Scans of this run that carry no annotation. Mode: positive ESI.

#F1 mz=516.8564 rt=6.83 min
89.061 <100> | 133.086 <52> | 135.097 <29> | 144.049 <20> | 144.077 <40> | 155.022 <21> | 155.096 <25> | 188.111 <28> | 221.137 <42> | 289.160 <27> | 313.125 <21> | 372.232 <20> | 388.978 <25> | 417.246 <28> | 417.743 <52> | 508.338 <61> | 514.213 <21> | 516.856 <53>

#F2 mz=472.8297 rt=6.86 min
89.059 <81> | 124.080 <35> | 133.086 <100> | 144.077 <26> | 166.091 <29> | 177.111 <63> | 222.146 <24> | 232.129 <29> | 254.146 <49> | 279.198 <45> | 359.263 <23> | 363.171 <56> | 373.211 <42> | 374.720 <30> | 419.240 <38> | 441.276 <26> | 464.316 <74> | 464.817 <94>

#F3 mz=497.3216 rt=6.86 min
80.950 <7> | 87.047 <6> | 89.058 <17> | 133.082 <10> | 166.089 <21> | 177.114 <8> | 188.102 <10> | 210.117 <10> | 232.132 <11> | 333.215 <7> | 375.253 <7> | 395.221 <10> | 435.271 <13> | 481.259 <7> | 486.325 <11> | 486.818 <7> | 495.282 <31> | 497.320 <100>

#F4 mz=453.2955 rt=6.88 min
80.054 <5> | 85.102 <5> | 89.059 <10> | 99.118 <4> | 117.089 <4> | 131.069 <4> | 133.086 <5> | 144.069 <3> | 166.090 <9> | 177.108 <7> | 210.087 <5> | 210.110 <5> | 301.229 <4> | 351.203 <9> | 442.334 <4> | 450.810 <5> | 451.308 <23> | 453.292 <100>

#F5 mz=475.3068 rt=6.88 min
89.060 <19> | 133.082 <8> | 166.092 <12> | 188.104 <13> | 232.128 <16> | 253.119 <7> | 333.196 <7> | 363.173 <17> | 364.171 <7> | 373.216 <13> | 377.222 <6> | 419.236 <13> | 436.795 <6> | 464.324 <14> | 472.827 <8> | 473.311 <6> | 473.354 <15> | 475.307 <100>

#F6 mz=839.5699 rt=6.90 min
133.083 <3> | 149.141 <1> | 177.110 <1> | 184.070 <2> | 243.110 <1> | 313.241 <1> | 347.828 <1> | 543.368 <1> | 599.050 <1> | 599.355 <2> | 719.406 <1> | 779.408 <2> | 819.581 <1> | 835.619 <5> | 836.622 <3> | 837.473 <3> | 837.636 <1> | 839.573 <100>

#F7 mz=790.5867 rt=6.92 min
89.060 <22> | 117.089 <5> | 133.086 <16> | 177.112 <11> | 255.106 <4> | 292.227 <4> | 301.211 <4> | 315.300 <6> | 367.375 <6> | 419.146 <5> | 498.333 <4> | 547.340 <5> | 720.718 <3> | 773.581 <4> | 787.483 <3> | 788.477 <6> | 788.521 <4> | 790.590 <100>

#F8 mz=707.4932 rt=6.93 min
173.121 <1> | 184.073 <4> | 263.276 <1> | 295.223 <1> | 357.280 <2> | 358.281 <1> | 609.270 <1> | 704.543 <1> | 704.610 <1> | 705.484 <1> | 707.492 <100>

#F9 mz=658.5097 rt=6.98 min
87.043 <9> | 89.060 <16> | 113.136 <4> | 133.087 <24> | 147.114 <3> | 149.131 <3> | 177.111 <11> | 221.135 <5> | 227.241 <4> | 260.124 <3> | 291.181 <3> | 353.210 <7> | 459.273 <5> | 509.415 <4> | 641.484 <16> | 642.493 <8> | 655.390 <4> | 658.512 <100>

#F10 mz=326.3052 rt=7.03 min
81.072 <5> | 93.072 <4> | 96.088 <4> | 97.102 <5> | 111.122 <6> | 127.146 <4> | 135.117 <8> | 153.053 <5> | 159.856 <6> | 167.145 <4> | 169.118 <4> | 210.197 <7> | 237.108 <6> | 307.264 <9> | 308.261 <8> | 309.288 <9> | 310.311 <6> | 326.302 <100>

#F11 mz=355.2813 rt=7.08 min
86.046 <2> | 86.096 <2> | 127.095 <2> | 131.089 <4> | 147.084 <2> | 157.102 <2> | 161.136 <1> | 231.098 <1> | 265.222 <1> | 283.138 <2> | 313.290 <3> | 331.304 <11> | 336.334 <2> | 338.337 <2> | 339.256 <2> | 341.167 <2> | 353.352 <6> | 355.283 <100>

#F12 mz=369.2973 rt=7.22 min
86.095 <31> | 103.117 <5> | 132.096 <4> | 350.339 <13> | 351.349 <4> | 367.369 <100> | 369.299 <38>

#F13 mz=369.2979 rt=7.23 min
86.096 <25> | 103.122 <4> | 132.101 <3> | 265.252 <3> | 350.339 <11> | 367.369 <100> | 369.299 <34>

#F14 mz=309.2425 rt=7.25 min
97.061 <10> | 115.069 <9> | 121.099 <10> | 125.134 <10> | 127.074 <13> | 175.141 <9> | 187.132 <10> | 193.158 <9> | 199.078 <9> | 232.104 <15> | 266.286 <9> | 285.211 <12> | 291.209 <17> | 291.239 <20> | 292.244 <11> | 293.180 <15> | 307.261 <9> | 309.246 <100>

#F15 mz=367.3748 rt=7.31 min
81.069 <10> | 83.083 <10> | 86.095 <100> | 95.083 <13> | 97.062 <5> | 103.122 <27> | 104.093 <5> | 118.086 <16> | 119.087 <9> | 142.150 <6> | 172.796 <6> | 243.105 <6> | 322.310 <7> | 350.341 <71> | 351.345 <26> | 352.369 <6> | 365.161 <7> | 365.269 <6>

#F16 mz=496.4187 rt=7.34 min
83.084 <6> | 89.059 <31> | 128.150 <5> | 133.086 <18> | 168.113 <7> | 197.232 <7> | 206.149 <6> | 253.107 <5> | 283.173 <15> | 286.279 <9> | 329.304 <7> | 407.052 <5> | 438.289 <5> | 478.413 <7> | 479.335 <7> | 479.395 <100> | 480.389 <24> | 481.407 <7>

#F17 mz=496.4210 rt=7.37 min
85.102 <8> | 89.060 <34> | 113.136 <5> | 128.955 <3> | 133.087 <54> | 134.090 <5> | 141.165 <5> | 177.113 <20> | 265.167 <4> | 283.176 <20> | 384.150 <5> | 479.396 <100> | 480.396 <35> | 481.403 <6> | 493.293 <5> | 494.321 <4> | 494.370 <5> | 496.424 <59>

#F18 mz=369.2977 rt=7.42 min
86.096 <24> | 103.123 <6> | 350.342 <15> | 351.348 <4> | 367.368 <100> | 369.298 <89>

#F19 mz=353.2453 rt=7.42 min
75.025 <6> | 79.055 <5> | 84.077 <5> | 98.983 <29> | 107.037 <6> | 117.056 <5> | 118.088 <10> | 135.081 <6> | 147.114 <5> | 175.138 <6> | 185.084 <5> | 225.038 <6> | 313.296 <11> | 313.743 <5> | 331.304 <22> | 332.302 <11> | 349.319 <9> | 353.247 <100>

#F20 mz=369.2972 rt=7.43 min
81.070 <4> | 86.095 <21> | 87.098 <5> | 350.341 <18> | 367.369 <100> | 369.297 <88>

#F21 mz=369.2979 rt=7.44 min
86.096 <15> | 350.341 <11> | 351.342 <3> | 367.368 <100> | 369.297 <70>

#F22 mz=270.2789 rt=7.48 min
82.941 <2> | 85.102 <4> | 88.074 <4> | 109.103 <2> | 111.079 <3> | 116.110 <3> | 121.100 <3> | 123.115 <3> | 124.089 <2> | 151.152 <3> | 153.124 <2> | 173.165 <2> | 186.108 <3> | 190.092 <3> | 196.178 <4> | 252.238 <2> | 268.255 <2> | 270.280 <100>

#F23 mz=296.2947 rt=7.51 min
83.038 <6> | 131.090 <10> | 146.088 <7> | 198.188 <7> | 211.098 <7> | 212.204 <12> | 240.144 <6> | 249.255 <6> | 254.255 <4> | 255.234 <7> | 258.110 <6> | 265.251 <5> | 279.218 <7> | 296.297 <100>

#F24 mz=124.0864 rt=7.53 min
83.082 <4> | 124.086 <100>

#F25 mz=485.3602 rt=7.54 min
86.095 <13> | 132.104 <7> | 153.017 <5> | 166.030 <6> | 180.102 <5> | 184.134 <5> | 188.067 <5> | 199.171 <6> | 253.110 <8> | 270.938 <5> | 336.338 <7> | 354.286 <6> | 481.263 <7> | 482.274 <6> | 483.331 <5> | 483.363 <5> | 483.415 <6> | 485.359 <100>

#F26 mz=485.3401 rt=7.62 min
79.014 <4> | 161.132 <3> | 191.053 <5> | 233.160 <8> | 250.254 <3> | 264.189 <4> | 270.270 <4> | 342.162 <5> | 349.235 <3> | 420.375 <6> | 422.404 <4> | 427.338 <5> | 467.368 <3> | 468.350 <5> | 481.953 <4> | 482.289 <3> | 483.262 <4> | 485.344 <100>

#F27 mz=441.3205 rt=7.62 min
87.042 <3> | 165.091 <3> | 177.110 <4> | 199.167 <4> | 237.064 <4> | 239.128 <3> | 283.286 <4> | 285.928 <3> | 317.121 <3> | 351.197 <3> | 379.286 <3> | 381.298 <3> | 381.340 <4> | 397.163 <5> | 426.340 <3> | 439.227 <4> | 439.447 <4> | 441.317 <100>

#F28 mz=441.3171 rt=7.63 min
151.148 <6> | 155.083 <4> | 156.142 <5> | 173.166 <4> | 191.110 <4> | 200.115 <4> | 209.157 <5> | 233.150 <4> | 254.113 <5> | 263.283 <4> | 316.105 <6> | 345.305 <4> | 359.027 <4> | 427.366 <5> | 438.291 <6> | 439.343 <8> | 439.414 <6> | 441.321 <100>

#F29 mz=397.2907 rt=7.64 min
103.122 <7> | 119.058 <8> | 125.107 <7> | 137.059 <5> | 142.124 <5> | 189.164 <6> | 268.151 <6> | 279.236 <6> | 298.260 <5> | 310.325 <6> | 330.157 <5> | 359.220 <6> | 364.126 <8> | 383.213 <5> | 395.243 <7> | 395.345 <8> | 395.412 <7> | 397.295 <100>

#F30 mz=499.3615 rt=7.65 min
87.046 <5> | 88.052 <6> | 115.076 <4> | 135.121 <5> | 140.110 <4> | 167.129 <7> | 177.117 <5> | 215.134 <5> | 236.240 <8> | 241.098 <4> | 292.242 <7> | 304.242 <4> | 413.152 <4> | 496.846 <5> | 497.327 <5> | 497.374 <7> | 497.820 <4> | 499.363 <100>

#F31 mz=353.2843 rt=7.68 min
95.071 <3> | 98.984 <13> | 116.995 <4> | 123.041 <3> | 131.089 <8> | 139.007 <3> | 212.195 <4> | 254.142 <3> | 273.219 <4> | 295.287 <5> | 307.297 <3> | 313.301 <3> | 328.158 <3> | 331.300 <14> | 338.353 <4> | 351.212 <4> | 351.290 <24> | 353.281 <100>

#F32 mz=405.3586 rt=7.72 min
81.020 <9> | 89.059 <32> | 98.987 <7> | 107.072 <11> | 120.088 <8> | 127.151 <8> | 133.082 <40> | 151.103 <9> | 177.113 <10> | 195.122 <100> | 222.214 <7> | 289.124 <8> | 350.226 <7> | 376.316 <9> | 386.310 <9> | 387.328 <9> | 403.305 <7> | 405.358 <86>

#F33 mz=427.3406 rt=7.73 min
93.073 <1> | 120.080 <17> | 149.097 <2> | 166.086 <25> | 372.151 <1> | 412.316 <1> | 425.307 <1> | 427.339 <100>

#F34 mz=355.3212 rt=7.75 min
77.005 <44> | 111.089 <16> | 111.118 <23> | 113.075 <33> | 121.099 <15> | 131.088 <44> | 147.082 <31> | 193.155 <18> | 230.136 <21> | 231.913 <23> | 313.298 <71> | 314.291 <18> | 331.303 <99> | 332.305 <44> | 336.258 <24> | 338.325 <21> | 353.279 <29> | 355.318 <100>

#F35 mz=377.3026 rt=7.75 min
89.058 <8> | 112.120 <4> | 145.043 <5> | 151.092 <9> | 179.092 <4> | 220.137 <3> | 232.085 <4> | 239.147 <7> | 319.161 <4> | 331.312 <4> | 356.195 <3> | 357.282 <4> | 359.326 <4> | 361.322 <11> | 362.332 <3> | 375.251 <24> | 375.684 <4> | 377.301 <100>

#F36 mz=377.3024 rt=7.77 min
86.097 <5> | 139.038 <6> | 150.981 <5> | 151.098 <11> | 204.143 <5> | 227.194 <6> | 267.271 <11> | 271.242 <7> | 330.158 <7> | 331.123 <8> | 334.288 <6> | 336.177 <6> | 354.202 <5> | 356.195 <6> | 362.320 <7> | 375.108 <5> | 375.251 <72> | 377.304 <100>

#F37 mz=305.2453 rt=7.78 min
85.098 <8> | 170.064 <6> | 212.234 <6> | 251.974 <9> | 276.893 <11> | 287.267 <9> | 302.082 <8> | 303.140 <9> | 303.305 <6> | 305.247 <100>

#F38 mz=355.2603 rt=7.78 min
75.023 <13> | 97.100 <16> | 99.043 <14> | 99.062 <14> | 107.050 <15> | 133.081 <13> | 169.193 <18> | 183.155 <13> | 199.154 <15> | 225.074 <14> | 235.179 <19> | 257.229 <14> | 259.052 <15> | 289.264 <14> | 313.289 <23> | 331.305 <100> | 332.305 <29> | 353.283 <46>

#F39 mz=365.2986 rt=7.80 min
86.093 <10> | 138.080 <13> | 149.104 <39> | 150.111 <16> | 180.993 <12> | 202.128 <9> | 265.036 <8> | 267.066 <9> | 306.280 <10> | 344.831 <8> | 345.325 <67> | 346.329 <15> | 350.302 <13> | 353.304 <13> | 363.173 <9> | 363.266 <8> | 363.336 <59> | 365.298 <100>

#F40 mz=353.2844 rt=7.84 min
77.004 <47> | 84.090 <35> | 85.102 <24> | 93.039 <32> | 98.983 <86> | 99.067 <30> | 99.121 <26> | 111.076 <26> | 131.081 <29> | 132.085 <24> | 149.101 <24> | 184.155 <25> | 214.139 <29> | 254.083 <25> | 311.280 <50> | 314.302 <51> | 331.298 <100> | 351.300 <36>

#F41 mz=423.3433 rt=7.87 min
86.098 <5> | 118.083 <5> | 124.935 <5> | 132.101 <9> | 139.115 <5> | 140.962 <4> | 142.129 <6> | 163.149 <6> | 184.138 <5> | 225.089 <5> | 231.209 <5> | 255.233 <4> | 340.827 <5> | 352.199 <4> | 403.401 <4> | 408.361 <5> | 414.318 <5> | 423.341 <100>

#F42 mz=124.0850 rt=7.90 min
83.059 <2> | 107.062 <3> | 124.087 <100>

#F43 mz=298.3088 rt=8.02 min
83.089 <7> | 85.099 <8> | 123.114 <8> | 149.135 <8> | 205.191 <7> | 220.135 <7> | 223.204 <9> | 256.262 <13> | 257.261 <12> | 258.749 <5> | 280.017 <7> | 280.068 <5> | 296.305 <6> | 298.309 <100>

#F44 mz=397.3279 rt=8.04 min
85.030 <4> | 134.107 <2> | 142.123 <3> | 184.888 <2> | 193.192 <3> | 353.300 <2> | 359.328 <2> | 395.048 <3> | 397.329 <100>

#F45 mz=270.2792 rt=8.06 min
123.115 <6> | 143.082 <6> | 158.155 <7> | 194.097 <5> | 212.117 <5> | 270.280 <100>

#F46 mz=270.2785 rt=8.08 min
85.098 <6> | 251.930 <5> | 270.282 <100>

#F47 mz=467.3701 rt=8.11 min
95.086 <4> | 121.100 <4> | 142.121 <4> | 148.081 <4> | 148.122 <4> | 225.241 <5> | 232.210 <4> | 239.140 <7> | 265.183 <3> | 267.135 <4> | 272.140 <6> | 341.162 <5> | 377.235 <4> | 405.305 <4> | 464.315 <4> | 465.352 <4> | 465.401 <3> | 467.371 <100>

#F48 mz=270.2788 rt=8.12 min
97.100 <7> | 123.077 <6> | 252.226 <6> | 270.281 <100>

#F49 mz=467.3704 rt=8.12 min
81.071 <10> | 99.044 <5> | 105.068 <7> | 107.083 <7> | 163.141 <6> | 203.021 <6> | 204.948 <7> | 209.191 <6> | 213.068 <5> | 229.125 <8> | 231.206 <5> | 239.136 <8> | 313.275 <7> | 354.184 <10> | 369.739 <12> | 407.232 <7> | 464.358 <5> | 467.366 <100>

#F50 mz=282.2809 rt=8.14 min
97.101 <16> | 100.077 <10> | 109.100 <8> | 111.105 <8> | 124.110 <6> | 133.086 <12> | 136.121 <5> | 147.118 <8> | 157.118 <6> | 183.081 <9> | 185.877 <5> | 212.160 <5> | 222.208 <5> | 239.132 <6> | 241.883 <6> | 247.240 <10> | 266.198 <5> | 282.280 <100>

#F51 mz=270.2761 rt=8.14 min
85.098 <9> | 153.160 <7> | 163.989 <13> | 191.907 <7> | 207.170 <6> | 268.223 <6> | 268.317 <10> | 270.279 <100>

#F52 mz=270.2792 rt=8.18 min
83.083 <6> | 84.081 <4> | 85.101 <3> | 95.087 <2> | 111.119 <3> | 149.072 <1> | 158.143 <2> | 163.110 <1> | 196.209 <2> | 252.262 <1> | 270.280 <100>

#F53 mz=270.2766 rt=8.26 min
83.086 <7> | 84.081 <4> | 139.148 <3> | 140.040 <2> | 161.133 <2> | 209.154 <3> | 253.177 <2> | 260.090 <2> | 268.261 <2> | 270.279 <100>

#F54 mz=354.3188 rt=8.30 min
83.084 <15> | 85.102 <10> | 95.086 <11> | 97.014 <9> | 115.053 <9> | 117.000 <12> | 125.091 <11> | 145.103 <10> | 188.120 <9> | 204.189 <12> | 231.193 <9> | 293.275 <9> | 313.291 <26> | 331.306 <100> | 332.316 <31> | 337.249 <12> | 339.331 <10> | 352.357 <49>

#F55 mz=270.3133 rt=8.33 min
83.086 <6> | 99.113 <5> | 149.082 <8> | 195.206 <5> | 210.230 <8> | 270.315 <100>

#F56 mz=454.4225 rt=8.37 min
81.069 <4> | 109.104 <5> | 121.103 <4> | 162.911 <5> | 172.169 <6> | 252.261 <7> | 264.269 <100> | 265.276 <17> | 282.277 <18> | 353.357 <5> | 405.165 <4> | 418.369 <6> | 418.407 <7> | 419.427 <4> | 435.352 <5> | 436.416 <75> | 437.433 <10> | 454.423 <7>

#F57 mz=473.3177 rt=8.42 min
173.035 <8> | 249.068 <47> | 250.069 <6> | 305.129 <42> | 306.136 <13> | 361.193 <88> | 362.198 <20> | 417.256 <67> | 418.262 <19> | 419.257 <5> | 471.324 <8> | 473.319 <100>

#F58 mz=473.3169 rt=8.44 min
136.083 <7> | 139.147 <7> | 173.035 <8> | 174.042 <7> | 197.074 <7> | 249.066 <34> | 250.084 <8> | 255.096 <8> | 305.128 <37> | 306.127 <9> | 339.122 <12> | 361.194 <100> | 362.200 <9> | 417.254 <42> | 418.268 <16> | 419.288 <7> | 471.328 <26> | 473.320 <83>

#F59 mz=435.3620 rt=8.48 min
98.983 <100> | 111.106 <6> | 113.058 <7> | 116.997 <17> | 118.089 <10> | 164.984 <12> | 172.117 <7> | 179.000 <12> | 219.043 <6> | 249.010 <7> | 267.168 <12> | 284.268 <8> | 287.158 <8> | 346.333 <7> | 400.332 <6> | 416.225 <7> | 418.372 <6> | 433.292 <9>

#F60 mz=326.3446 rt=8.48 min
93.069 <4> | 95.011 <7> | 149.143 <5> | 163.146 <8> | 212.066 <5> | 270.313 <4> | 278.876 <7> | 281.123 <5> | 282.284 <6> | 284.256 <4> | 284.294 <48> | 285.303 <8> | 311.314 <5> | 324.292 <6> | 324.334 <6> | 326.342 <100>

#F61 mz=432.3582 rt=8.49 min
82.069 <9> | 98.983 <100> | 99.114 <9> | 126.100 <8> | 151.047 <7> | 151.077 <8> | 163.971 <8> | 164.085 <10> | 166.064 <8> | 191.103 <17> | 196.975 <8> | 197.013 <7> | 197.100 <7> | 210.991 <7> | 229.002 <14> | 297.104 <7> | 360.368 <8> | 432.356 <15>

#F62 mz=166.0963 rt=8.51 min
84.038 <9> | 124.087 <47> | 125.073 <8> | 149.066 <8> | 166.098 <100>

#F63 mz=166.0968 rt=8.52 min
124.087 <58> | 125.088 <17> | 125.109 <5> | 138.088 <5> | 148.085 <14> | 166.097 <100>

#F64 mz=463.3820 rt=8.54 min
123.120 <7> | 125.058 <9> | 127.074 <29> | 139.076 <16> | 140.080 <14> | 167.070 <8> | 177.093 <7> | 177.117 <9> | 189.167 <9> | 191.115 <7> | 225.046 <11> | 319.298 <8> | 339.277 <9> | 348.131 <8> | 399.351 <11> | 445.370 <30> | 446.367 <9> | 463.377 <100>

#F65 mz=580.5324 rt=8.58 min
93.068 <8> | 154.167 <5> | 175.133 <8> | 252.267 <12> | 262.252 <7> | 264.269 <81> | 265.273 <19> | 282.279 <14> | 290.224 <6> | 301.215 <6> | 302.222 <6> | 526.503 <6> | 544.513 <5> | 545.513 <9> | 562.520 <100> | 563.520 <44> | 564.519 <7> | 577.439 <6>

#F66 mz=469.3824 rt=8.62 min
81.071 <14> | 123.117 <19> | 129.100 <12> | 140.091 <20> | 171.076 <12> | 193.122 <12> | 264.267 <14> | 270.241 <13> | 308.310 <19> | 333.112 <14> | 451.437 <34> | 453.267 <27> | 466.539 <100> | 467.370 <23> | 467.472 <13> | 467.508 <16> | 467.541 <15> | 467.794 <15>

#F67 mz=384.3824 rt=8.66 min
97.066 <6> | 111.115 <6> | 134.106 <8> | 183.160 <7> | 203.179 <7> | 279.301 <7> | 323.326 <7> | 328.244 <6> | 338.264 <7> | 338.342 <12> | 339.340 <7> | 349.060 <13> | 365.320 <6> | 366.378 <15> | 367.355 <34> | 369.363 <6> | 382.261 <14> | 384.379 <100>

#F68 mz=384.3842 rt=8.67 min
107.086 <4> | 111.112 <8> | 125.132 <4> | 231.210 <4> | 237.246 <6> | 283.158 <5> | 307.819 <5> | 312.327 <4> | 320.342 <6> | 337.338 <6> | 338.345 <4> | 339.342 <10> | 357.264 <5> | 365.298 <6> | 366.385 <5> | 367.367 <8> | 368.352 <5> | 384.384 <100>

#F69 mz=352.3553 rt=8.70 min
97.064 <5> | 100.985 <5> | 109.098 <8> | 111.074 <4> | 111.117 <5> | 122.098 <6> | 156.136 <7> | 166.119 <4> | 195.172 <7> | 223.233 <6> | 231.104 <4> | 240.238 <7> | 279.283 <8> | 310.315 <6> | 335.324 <8> | 335.340 <10> | 350.186 <9> | 352.358 <100>

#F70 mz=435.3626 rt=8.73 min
83.010 <4> | 98.984 <100> | 107.085 <5> | 116.995 <13> | 135.118 <3> | 194.997 <5> | 197.011 <10> | 214.012 <4> | 214.980 <7> | 248.011 <5> | 253.129 <4> | 269.293 <4> | 281.111 <5> | 360.374 <3> | 395.216 <3> | 417.345 <3> | 433.258 <3> | 433.307 <20>

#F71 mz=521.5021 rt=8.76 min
86.095 <19> | 98.982 <16> | 146.109 <12> | 163.038 <13> | 190.899 <17> | 196.838 <12> | 224.208 <18> | 236.249 <14> | 240.107 <13> | 240.230 <22> | 257.257 <44> | 350.341 <11> | 367.367 <33> | 368.372 <19> | 419.234 <14> | 459.273 <13> | 506.452 <15> | 521.509 <100>

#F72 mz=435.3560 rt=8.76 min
98.983 <100> | 116.995 <12> | 179.000 <4> | 197.014 <4> | 213.004 <10> | 214.987 <3> | 281.101 <3> | 433.298 <11>

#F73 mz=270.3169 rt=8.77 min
85.097 <4> | 110.101 <6> | 129.037 <5> | 201.108 <4> | 227.143 <5> | 228.143 <4> | 230.141 <5> | 251.202 <4> | 254.095 <5> | 254.250 <5> | 270.316 <100>

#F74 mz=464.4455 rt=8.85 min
81.068 <9> | 83.040 <9> | 107.082 <8> | 123.119 <9> | 156.870 <7> | 190.878 <7> | 221.119 <9> | 228.232 <8> | 236.238 <100> | 237.238 <15> | 252.264 <8> | 254.258 <12> | 264.269 <55> | 283.277 <18> | 291.168 <9> | 446.431 <21> | 447.436 <9> | 464.447 <84>

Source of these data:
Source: Homo sapiens
MS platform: maXis impact HD
Run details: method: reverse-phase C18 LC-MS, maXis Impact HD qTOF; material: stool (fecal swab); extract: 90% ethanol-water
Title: American Gut Phase 1 - Metabolomics
Keywords: human, stool, fecal, metabolome
